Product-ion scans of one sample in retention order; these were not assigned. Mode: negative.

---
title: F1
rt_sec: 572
mass: [288.290]
intensity: [999]

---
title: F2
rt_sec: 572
mass: [241.200]
intensity: [999]

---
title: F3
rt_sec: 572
mass: [241.000]
intensity: [999]

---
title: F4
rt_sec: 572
mass: [255.200]
intensity: [999]

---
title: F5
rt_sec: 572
mass: [255.200]
intensity: [999]

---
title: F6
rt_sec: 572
mass: [255.200]
intensity: [999]

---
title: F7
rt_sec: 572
mass: [255.200]
intensity: [999]

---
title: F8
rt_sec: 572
mass: [288.290]
intensity: [999]

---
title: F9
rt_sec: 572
mass: [241.200]
intensity: [999]

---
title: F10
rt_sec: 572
mass: [241.000]
intensity: [999]

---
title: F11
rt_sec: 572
mass: [255.200]
intensity: [999]

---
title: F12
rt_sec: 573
mass: [255.200]
intensity: [999]

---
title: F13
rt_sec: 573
mass: [255.200]
intensity: [999]

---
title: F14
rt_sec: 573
mass: [255.200]
intensity: [999]

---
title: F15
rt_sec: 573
mass: [288.290]
intensity: [999]

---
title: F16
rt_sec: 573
mass: [241.200]
intensity: [999]

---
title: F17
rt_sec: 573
mass: [241.000]
intensity: [999]

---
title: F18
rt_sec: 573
mass: [255.200]
intensity: [999]

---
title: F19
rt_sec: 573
mass: [255.200]
intensity: [999]

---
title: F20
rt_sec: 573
mass: [255.200]
intensity: [999]

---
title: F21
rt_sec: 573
mass: [255.200]
intensity: [999]

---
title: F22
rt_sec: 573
mass: [288.290]
intensity: [999]

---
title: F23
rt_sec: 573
mass: [241.200]
intensity: [999]

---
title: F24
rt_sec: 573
mass: [241.000]
intensity: [999]

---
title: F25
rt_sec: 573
mass: [255.200]
intensity: [999]

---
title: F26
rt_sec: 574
mass: [255.200]
intensity: [999]

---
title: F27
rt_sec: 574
mass: [255.200]
intensity: [999]

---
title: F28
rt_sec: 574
mass: [255.200]
intensity: [999]

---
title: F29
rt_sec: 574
mass: [288.290]
intensity: [999]

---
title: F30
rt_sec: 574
mass: [241.200]
intensity: [999]

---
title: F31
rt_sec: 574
mass: [241.000]
intensity: [999]

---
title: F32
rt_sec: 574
mass: [255.200]
intensity: [999]

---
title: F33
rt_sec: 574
mass: [255.200]
intensity: [999]

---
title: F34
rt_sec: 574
mass: [255.200]
intensity: [999]

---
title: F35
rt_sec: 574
mass: [255.200]
intensity: [999]

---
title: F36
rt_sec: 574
mass: [288.290]
intensity: [999]

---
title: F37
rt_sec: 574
mass: [241.200]
intensity: [999]

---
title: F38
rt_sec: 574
mass: [241.000]
intensity: [999]

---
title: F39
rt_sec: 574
mass: [255.200]
intensity: [999]

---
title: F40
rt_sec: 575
mass: [255.200]
intensity: [999]

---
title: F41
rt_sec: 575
mass: [255.200]
intensity: [999]

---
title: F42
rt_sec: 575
mass: [255.200]
intensity: [999]

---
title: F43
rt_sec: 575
mass: [288.290]
intensity: [999]

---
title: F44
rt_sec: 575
mass: [241.200]
intensity: [999]

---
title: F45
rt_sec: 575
mass: [241.000]
intensity: [999]

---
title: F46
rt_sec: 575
mass: [255.200]
intensity: [999]

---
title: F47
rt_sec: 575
mass: [255.200]
intensity: [999]

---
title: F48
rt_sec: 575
mass: [255.200]
intensity: [999]

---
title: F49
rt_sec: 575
mass: [255.200]
intensity: [999]

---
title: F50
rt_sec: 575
mass: [288.290]
intensity: [999]

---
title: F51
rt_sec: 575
mass: [241.200]
intensity: [999]

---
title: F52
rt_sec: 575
mass: [241.000]
intensity: [999]

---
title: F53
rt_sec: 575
mass: [255.200]
intensity: [999]

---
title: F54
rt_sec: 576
mass: [255.200]
intensity: [999]

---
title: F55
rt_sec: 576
mass: [255.200]
intensity: [999]

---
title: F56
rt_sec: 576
mass: [255.200]
intensity: [999]

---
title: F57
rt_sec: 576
mass: [288.290]
intensity: [999]

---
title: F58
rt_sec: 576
mass: [241.200]
intensity: [999]

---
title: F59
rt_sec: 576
mass: [241.000]
intensity: [999]

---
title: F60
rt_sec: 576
mass: [255.200]
intensity: [999]

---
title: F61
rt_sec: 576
mass: [255.200]
intensity: [999]

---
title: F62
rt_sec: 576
mass: [255.200]
intensity: [999]

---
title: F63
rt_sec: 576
mass: [255.200]
intensity: [999]

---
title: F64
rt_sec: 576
mass: [288.290]
intensity: [999]

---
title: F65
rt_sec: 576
mass: [241.200]
intensity: [999]

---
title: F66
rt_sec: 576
mass: [241.000]
intensity: [999]

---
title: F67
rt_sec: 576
mass: [255.200]
intensity: [999]

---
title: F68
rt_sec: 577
mass: [255.200]
intensity: [999]

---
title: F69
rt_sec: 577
mass: [255.200]
intensity: [999]

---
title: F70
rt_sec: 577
mass: [255.200]
intensity: [999]

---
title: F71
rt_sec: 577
mass: [288.290]
intensity: [999]

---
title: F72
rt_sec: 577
mass: [241.200]
intensity: [999]

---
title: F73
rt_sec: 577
mass: [241.000]
intensity: [999]

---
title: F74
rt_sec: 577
mass: [255.200]
intensity: [999]

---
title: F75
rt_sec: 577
mass: [255.200]
intensity: [999]

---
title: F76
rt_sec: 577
mass: [255.200]
intensity: [999]

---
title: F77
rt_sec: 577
mass: [255.200]
intensity: [999]

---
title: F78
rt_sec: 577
mass: [288.290]
intensity: [999]

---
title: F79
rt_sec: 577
mass: [241.200]
intensity: [999]

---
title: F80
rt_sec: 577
mass: [241.000]
intensity: [999]

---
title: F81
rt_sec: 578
mass: [255.200]
intensity: [999]

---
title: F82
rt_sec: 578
mass: [255.200]
intensity: [999]

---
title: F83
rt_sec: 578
mass: [255.200]
intensity: [999]

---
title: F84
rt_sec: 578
mass: [255.200]
intensity: [999]

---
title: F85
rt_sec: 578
mass: [288.290]
intensity: [999]

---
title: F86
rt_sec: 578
mass: [241.200]
intensity: [999]

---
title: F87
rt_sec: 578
mass: [241.000]
intensity: [999]

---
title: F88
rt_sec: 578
mass: [255.200]
intensity: [999]

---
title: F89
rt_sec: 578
mass: [255.200]
intensity: [999]

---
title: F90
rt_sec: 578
mass: [255.200]
intensity: [999]

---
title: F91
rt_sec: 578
mass: [255.200]
intensity: [999]

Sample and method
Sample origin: Mus musculus
Instrument: Agilent 6460 QQQ
Extract: no heat step
Treatment: MED1 low-complexity domain with 150 nM RNA
Method: standard dilution 1 in 20
Metabolite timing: added before incubation
Material: liver metabolite extract with MED1 condensates
Fraction: input
Title: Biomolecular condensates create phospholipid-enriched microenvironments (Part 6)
